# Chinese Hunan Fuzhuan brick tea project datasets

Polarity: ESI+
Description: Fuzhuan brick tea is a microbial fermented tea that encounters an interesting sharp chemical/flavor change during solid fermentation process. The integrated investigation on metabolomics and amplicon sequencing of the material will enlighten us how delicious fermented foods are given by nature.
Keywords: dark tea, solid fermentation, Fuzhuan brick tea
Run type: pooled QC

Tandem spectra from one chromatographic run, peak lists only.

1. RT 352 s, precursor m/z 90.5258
56.9652 999
79.0179 168
88.0044 96
88.0232 92
70.0128 80

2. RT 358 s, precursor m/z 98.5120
87.0041 999
77.9987 397
90.9479 54
96.0096 44
72.9373 36
68.9938 27

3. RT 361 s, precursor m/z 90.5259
56.9652 999
79.0179 245
88.0232 69
70.0127 68
88.0043 67
74.9755 43

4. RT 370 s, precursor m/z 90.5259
56.9652 999
79.0180 208
88.0233 82
88.0046 71
70.0127 70

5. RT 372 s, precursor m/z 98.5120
87.0041 999
77.9988 305
90.9477 110
96.0093 71
72.9371 48
81.0700 30

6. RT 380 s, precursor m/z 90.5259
56.9652 999
79.0180 233
88.0045 94
88.0234 77
70.0128 38
74.9756 35

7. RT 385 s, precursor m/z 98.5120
87.0041 999
77.9988 289
90.9477 85
96.0094 58
72.9374 35
68.9937 23
81.0700 21

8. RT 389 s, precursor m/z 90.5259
56.9652 999
79.0179 208
70.0127 88
88.0232 74
88.0042 63
74.9755 20

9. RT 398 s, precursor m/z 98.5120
87.0041 999
77.9988 251
90.9478 86
96.0093 47
72.9374 33
68.9936 24

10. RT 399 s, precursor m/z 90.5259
56.9651 999
79.0179 222
88.0232 78
70.0127 72
88.0043 67
74.9755 31

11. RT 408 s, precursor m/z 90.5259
56.9651 999
79.0179 208
88.0232 82
88.0043 76
70.0127 57
74.9754 20

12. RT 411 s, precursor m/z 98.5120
87.0041 999
77.9988 297
72.9374 94
90.9475 72
96.0096 25
79.9013 21
69.0857 20

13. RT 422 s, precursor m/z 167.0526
144.0368 999
84.9597 638
135.0314 548
92.9860 480
74.9754 274
56.9651 245
102.9702 171
153.0418 164
118.0285 114
110.9966 113
126.0263 111
127.0340 91
117.0214 61
151.0987 55

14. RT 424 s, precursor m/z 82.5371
71.0292 999
62.0240 197
80.0346 112
58.9980 22

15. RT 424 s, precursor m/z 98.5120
87.0041 999
77.9989 375
72.9373 51
90.9474 45
96.0094 42
51.9174 25
69.0192 25

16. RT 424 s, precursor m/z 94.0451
71.0292 999
62.0240 149
80.0345 104
53.0189 20
58.9981 20

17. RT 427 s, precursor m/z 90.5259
56.9652 999
79.0180 209
88.0230 72
70.0126 68
88.0044 37
74.9755 28

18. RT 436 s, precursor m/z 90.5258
56.9651 999
79.0179 208
88.0042 90
88.0233 88
70.0127 72

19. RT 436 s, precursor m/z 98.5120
87.0041 999
77.9987 416
72.9374 100
83.0225 25

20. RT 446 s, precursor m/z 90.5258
56.9651 999
79.0179 204
88.0044 57
70.0127 55
88.0233 55

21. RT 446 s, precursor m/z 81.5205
67.5100 999
56.9652 933
58.5049 600
76.5152 232
60.1653 31
50.9646 31
75.9703 29
75.1679 28
54.1637 27

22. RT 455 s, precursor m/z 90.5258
56.9652 999
79.0180 274
88.0233 66
88.0045 44
70.0128 43

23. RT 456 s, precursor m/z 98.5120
87.0041 999
77.9988 275
90.9478 78
96.0093 70
72.9373 35
81.0700 24

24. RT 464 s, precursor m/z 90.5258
56.9652 999
79.0179 199
70.0127 71
88.0231 58
88.0044 50

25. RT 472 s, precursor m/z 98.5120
87.0041 999
77.9988 297
90.9479 94
96.0094 64
72.9373 53
68.9936 33
81.0701 27

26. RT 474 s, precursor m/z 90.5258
56.9652 999
79.0180 235
88.0233 85
70.0126 75
74.9755 32

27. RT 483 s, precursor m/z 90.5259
56.9652 999
79.0179 218
88.0233 58
88.0044 58
70.0128 52

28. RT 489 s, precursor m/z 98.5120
87.0041 999
77.9988 315
90.9477 71
96.0094 53
81.0701 36
72.9374 25

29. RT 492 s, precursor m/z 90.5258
56.9651 999
79.0180 181
88.0233 64
70.0126 63
88.0045 50

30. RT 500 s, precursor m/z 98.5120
87.0041 999
77.9988 327
90.9476 86
72.9371 48
96.0095 43
81.0700 26

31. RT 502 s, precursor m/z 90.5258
56.9651 999
79.0179 209
70.0128 94
88.0231 82
88.0044 61

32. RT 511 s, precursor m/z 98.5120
87.0041 999
77.9988 292
90.9477 100
96.0094 74
72.9374 44
81.0701 41
68.9938 31

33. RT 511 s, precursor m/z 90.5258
56.9652 999
79.0179 228
88.0231 103
70.0127 80
88.0041 54

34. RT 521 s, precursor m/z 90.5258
56.9651 999
79.0179 170
88.0235 68
70.0125 68
88.0044 38

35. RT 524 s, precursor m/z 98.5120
87.0041 999
77.9988 281
90.9477 107
96.0096 45
81.0701 35
68.9938 29

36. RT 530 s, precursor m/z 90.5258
56.9651 999
79.0179 203
88.0042 75
88.0233 63
70.0128 48

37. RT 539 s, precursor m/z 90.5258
56.9651 999
79.0179 252
88.0231 91
70.0127 63
88.0043 54
74.9753 21

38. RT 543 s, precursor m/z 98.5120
87.0041 999
77.9988 308
90.9477 94
96.0093 56
72.9373 44
81.0700 30
68.9936 27

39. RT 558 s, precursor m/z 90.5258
56.9651 999
79.0179 231
88.0232 69
88.0043 69
70.0129 48

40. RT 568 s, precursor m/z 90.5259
56.9652 999
79.0179 230
88.0044 96
70.0126 95
88.0232 75

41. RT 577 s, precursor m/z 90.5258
56.9651 999
79.0179 224
70.0126 80
88.0047 66
88.0231 63

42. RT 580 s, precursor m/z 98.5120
87.0041 999
77.9988 251
90.9477 79
96.0095 45
72.9373 44
68.9935 28

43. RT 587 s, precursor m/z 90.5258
56.9651 999
79.0179 207
88.0232 76
70.0127 60
88.0044 34

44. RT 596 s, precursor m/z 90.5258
56.9651 999
79.0179 218
88.0233 100
70.0125 80
88.0043 77

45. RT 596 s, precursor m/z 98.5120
87.0041 999
77.9988 426
72.9372 83
96.0095 62
90.9475 51
54.0543 30

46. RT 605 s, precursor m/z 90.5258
56.9651 999
79.0179 217
88.0232 82
88.0044 81
70.0129 63

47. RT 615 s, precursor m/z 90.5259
56.9651 999
79.0179 161
70.0126 81
88.0233 76
88.0044 75

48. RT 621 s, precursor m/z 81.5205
56.9651 999
79.0179 45
74.9755 36

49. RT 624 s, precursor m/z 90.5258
56.9651 999
79.0180 175
88.0230 93
70.0127 63
88.0044 51

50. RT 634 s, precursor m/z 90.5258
56.9651 999
79.0179 214
88.0044 54
88.0233 53
70.0127 49

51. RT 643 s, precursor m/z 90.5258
56.9651 999
79.0179 163
88.0232 95
70.0126 69
88.0043 57
74.9756 37

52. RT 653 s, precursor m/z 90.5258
56.9652 999
79.0179 222
88.0043 94
88.0233 91
70.0127 86

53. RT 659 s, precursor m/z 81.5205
56.9651 999
79.0179 56

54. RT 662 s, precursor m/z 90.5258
56.9651 999
79.0179 206
70.0126 102
88.0044 86
88.0233 64
74.9755 35

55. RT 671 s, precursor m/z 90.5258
56.9651 999
79.0179 215
88.0042 67
88.0234 52
70.0128 52

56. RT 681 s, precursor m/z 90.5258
56.9652 999
79.0180 170
88.0233 124
70.0128 94
88.0044 91

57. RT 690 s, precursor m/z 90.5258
56.9651 999
79.0179 198
88.0232 81
70.0128 69
88.0045 38

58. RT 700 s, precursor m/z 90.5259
56.9651 999
79.0179 208
70.0128 81
88.0233 79
88.0045 56

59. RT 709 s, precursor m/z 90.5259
56.9651 999
79.0180 188
70.0127 80
88.0044 66
88.0234 57

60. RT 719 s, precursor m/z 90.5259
56.9651 999
79.0179 183
88.0043 73
70.0126 72
88.0230 67
